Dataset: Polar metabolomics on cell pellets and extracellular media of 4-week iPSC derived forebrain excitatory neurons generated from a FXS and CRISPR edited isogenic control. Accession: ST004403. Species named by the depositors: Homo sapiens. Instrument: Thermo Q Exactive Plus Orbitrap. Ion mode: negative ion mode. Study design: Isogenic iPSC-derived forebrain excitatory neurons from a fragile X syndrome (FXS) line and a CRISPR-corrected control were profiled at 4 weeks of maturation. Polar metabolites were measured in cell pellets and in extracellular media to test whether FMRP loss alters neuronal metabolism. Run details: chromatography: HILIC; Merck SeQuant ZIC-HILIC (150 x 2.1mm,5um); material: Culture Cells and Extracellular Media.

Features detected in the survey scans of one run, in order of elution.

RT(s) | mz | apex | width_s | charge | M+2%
496 | 293.116 | 7.7e4 | 4 | - | -
496 | 262.095 | 7.6e4 | 7 | - | -
496 | 529.159 | 7.5e4 | 10 | - | -
496 | 404.105 | 4.4e5 | 10 | 1 | 3
496 | 518.162 | 8.4e4 | 13 | 1 | -
498 | 308.098 | 5.1e5 | 14 | - | -
498 | 377.086 | 3.5e5 | 13 | - | -
498 | 74.992 | 1.3e5 | 16 | - | -
498 | 185.154 | 1.2e5 | 17 | - | -
498 | 215.010 | 9.6e4 | 13 | - | -
499 | 227.992 | 1.3e5 | 31 | - | -
501 | 112.003 | 1.2e5 | 6 | - | -
502 | 212.075 | 1.2e5 | 13 | - | -
503 | 173.957 | 1.7e5 | 16 | - | -
503 | 140.034 | 9.2e4 | 10 | - | -
503 | 282.009 | 8.9e4 | 10 | - | -
503 | 228.932 | 7.7e4 | 6 | - | -
503 | 234.035 | 7.5e4 | 7 | - | -
505 | 144.066 | 1.5e5 | 13 | - | -
505 | 265.084 | 1.4e5 | 17 | - | -
505 | 100.984 | 1.4e5 | 30 | - | -
505 | 174.954 | 1.2e5 | 10 | - | -
506 | 90.970 | 1.4e5 | 11 | - | -
506 | 83.013 | 1.1e5 | 13 | - | -
506 | 258.071 | 1.1e5 | 7 | - | -
506 | 96.968 | 1.0e5 | 6 | - | -
506 | 245.075 | 9.4e4 | 6 | - | -
508 | 236.078 | 8.5e4 | 4 | - | -
508 | 224.069 | 7.8e4 | 4 | - | -
508 | 250.085 | 1.7e5 | 11 | - | -
509 | 211.073 | 7.4e5 | 10 | - | -
509 | 159.030 | 7.4e5 | 10 | - | -
509 | 139.050 | 7.3e5 | 54 | - | -
509 | 178.061 | 7.3e5 | 10 | - | -
509 | 174.078 | 7.3e5 | 10 | - | -
509 | 205.073 | 7.3e5 | 10 | - | -
509 | 156.056 | 7.2e5 | 14 | - | -
509 | 203.093 | 7.2e5 | 10 | - | -
509 | 114.019 | 7.2e5 | 53 | - | -
509 | 200.057 | 7.1e5 | 10 | - | -
